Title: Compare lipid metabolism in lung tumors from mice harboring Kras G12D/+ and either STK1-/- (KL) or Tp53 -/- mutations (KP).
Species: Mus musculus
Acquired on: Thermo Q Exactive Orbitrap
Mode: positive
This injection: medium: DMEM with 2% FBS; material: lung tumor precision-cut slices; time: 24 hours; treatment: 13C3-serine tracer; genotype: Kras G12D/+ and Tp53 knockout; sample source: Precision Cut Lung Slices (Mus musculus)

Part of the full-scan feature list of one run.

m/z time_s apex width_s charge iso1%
908.819 997 1.3e6 15 - -
923.727 997 8.9e5 15 - -
635.597 997 7.3e5 7 - -
909.761 997 7.3e5 12 - -
1050.928 998 9.9e5 13 - -
940.811 998 8.7e5 21 - -
924.869 998 6.9e5 17 - -
546.524 999 2.1e6 6 1 31
931.806 999 1.3e6 16 - -
960.775 1000 9.5e5 21 1 57
903.741 1000 7.3e6 25 1 62
924.712 1000 6.4e6 25 1 30
900.743 1000 3.8e6 15 - -
922.725 1000 2.4e6 23 - -
529.498 1000 2.1e6 6 1 36
915.777 1000 1.5e6 26 - -
923.770 1000 1.4e6 17 - -
943.815 1000 9.6e5 19 1 63
809.490 1001 1.2e6 7 1 50
928.795 1001 9.1e5 5 - -
713.606 1001 7.6e5 23 - -
960.840 1001 7.1e5 9 1 57
998.817 1001 2.6e6 26 - -
611.597 1001 8.4e5 8 1 57
967.819 1001 6.7e5 11 - -
1030.880 1002 6.6e5 17 - -
628.623 1002 1.1e6 7 1 50
593.586 1003 1.1e6 6 1 41
815.700 1003 2.8e6 2 1 63
813.684 1003 2.5e6 2 1 57
703.575 1003 1.4e6 3 - -
650.645 1003 1.2e6 3 - -
632.634 1003 1.0e6 3 1 40
597.487 1003 8.1e5 11 - -
840.765 1004 1.4e6 11 1 45
785.648 1004 8.7e5 8 - -
710.629 1004 1.8e6 15 1 52
982.776 1004 6.5e5 7 - -
908.791 1005 1.2e6 3 - -
987.854 1005 7.0e5 4 - -
